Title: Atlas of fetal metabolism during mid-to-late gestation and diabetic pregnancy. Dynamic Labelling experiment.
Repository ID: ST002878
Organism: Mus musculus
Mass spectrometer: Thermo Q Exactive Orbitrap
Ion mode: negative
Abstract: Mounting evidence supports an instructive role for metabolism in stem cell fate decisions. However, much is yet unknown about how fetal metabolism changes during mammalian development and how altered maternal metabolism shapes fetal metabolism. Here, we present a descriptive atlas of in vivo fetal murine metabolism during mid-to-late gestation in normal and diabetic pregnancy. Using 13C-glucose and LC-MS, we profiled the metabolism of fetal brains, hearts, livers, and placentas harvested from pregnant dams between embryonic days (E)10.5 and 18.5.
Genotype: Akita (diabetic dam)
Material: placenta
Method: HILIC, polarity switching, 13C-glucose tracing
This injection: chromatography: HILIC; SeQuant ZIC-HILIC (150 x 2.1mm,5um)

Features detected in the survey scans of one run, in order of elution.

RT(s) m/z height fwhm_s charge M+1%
1285 290.028 1.3e4 36 - -
1289 430.817 1.3e4 26 - -
1289 175.025 1.3e4 33 - -
1289 141.054 1.3e4 33 - -
1289 125.071 1.3e4 36 - -
1289 166.046 1.2e4 46 - -
1292 255.918 2.6e4 413 - -
1292 242.103 1.7e4 274 - -
1295 354.902 2.3e4 281 - -
1295 148.951 1.6e4 29 - -
1295 414.856 1.3e4 23 - -
1299 156.955 2.2e4 72 - -
1299 174.966 1.8e4 304 - -
1299 547.953 1.6e4 42 - -
1299 108.038 1.4e4 55 - -
1302 454.836 1.6e4 43 - -
1302 437.826 1.3e4 75 - -
1302 269.211 1.2e4 23 - -
1305 154.971 1.0e5 280 - -
1305 155.958 3.9e4 382 - -
1305 170.081 2.1e4 733 - -
1305 332.908 1.7e4 258 - -
1305 199.133 1.3e4 33 - -
1305 182.045 1.1e4 49 - -
1308 152.985 1.9e4 153 - -
1308 262.144 1.5e4 36 - -
1312 410.884 1.9e4 327 - -
1315 136.990 3.4e4 238 - -
1315 256.915 2.0e4 526 - -
1315 108.027 1.5e4 49 - -
1318 76.981 2.6e4 346 - -
1318 492.834 2.4e4 291 - -
1318 71.012 1.4e4 36 - -
1318 360.887 1.3e4 23 - -
1321 200.093 1.5e4 114 - -
1321 240.088 1.3e4 23 - -
1325 254.930 2.3e4 297 - -
1325 93.044 1.5e4 56 - -
1328 520.807 1.8e4 75 - -
1328 137.071 1.4e4 32 - -
1328 117.054 1.3e4 39 - -
1331 178.933 1.3e4 32 - -
1334 294.911 7.7e4 409 - -
1334 122.043 1.8e4 101 - -
1334 294.922 1.4e4 19 - -
1334 107.037 1.2e4 33 - -
1338 376.859 1.0e5 513 1 18
1338 276.900 5.7e4 380 - -
1338 94.008 2.7e4 248 - -
1338 342.871 2.1e4 23 - -
1338 194.963 2.0e4 301 - -
1338 460.842 1.7e4 26 - -
1338 166.046 1.4e4 39 - -
1338 290.028 1.3e4 29 - -
1338 84.044 1.3e4 26 - -
1338 142.061 1.3e4 26 - -
1341 416.852 3.4e4 43 - -
1341 146.054 1.4e4 52 - -
1344 100.003 8.9e4 134 - -
1344 343.869 2.4e4 20 - -
1344 240.142 2.1e4 443 - -
1344 144.029 1.4e4 39 - -
1347 316.892 6.2e4 42 - -
1347 482.823 4.8e4 26 - -
1347 164.064 1.6e4 72 - -
1351 382.864 6.1e4 29 - -
1351 355.877 3.2e4 32 - -
1351 448.835 3.1e4 23 - -
1351 396.851 2.8e4 20 - -
1351 340.908 2.5e4 26 - -
1351 406.879 2.3e4 23 - -
1351 363.865 2.0e4 13 - -
1351 422.856 1.4e4 20 - -
1351 169.122 1.4e4 98 - -
1354 488.827 3.0e4 16 - -
1354 120.995 2.8e4 49 - -
1354 408.857 2.3e4 20 - -
1354 588.786 2.1e4 16 - -
1357 434.853 2.5e4 13 - -
1357 540.817 1.9e4 13 - -
1357 178.072 1.7e4 52 - -
1357 112.998 1.7e4 32 - -
1360 108.044 4.0e4 255 - -
1360 72.992 3.2e4 137 - -
1360 230.067 3.1e4 147 - -
1360 184.071 2.3e4 55 - -
1360 138.055 2.1e4 241 - -
1364 134.984 1.5e5 57 - -
1364 126.018 5.2e4 144 - -
1364 478.856 3.5e4 27 - -
1364 87.055 3.3e4 225 - -
1364 154.024 2.3e4 147 - -
1364 139.061 1.9e4 33 - -
1367 200.956 1.4e5 51 - -
1367 155.045 7.8e4 131 - -
1367 162.950 6.4e4 14 - -
1367 101.034 5.0e4 95 - -
1367 122.961 4.8e4 14 - -
1367 167.045 4.6e4 128 - -
1367 221.067 3.5e4 88 - -
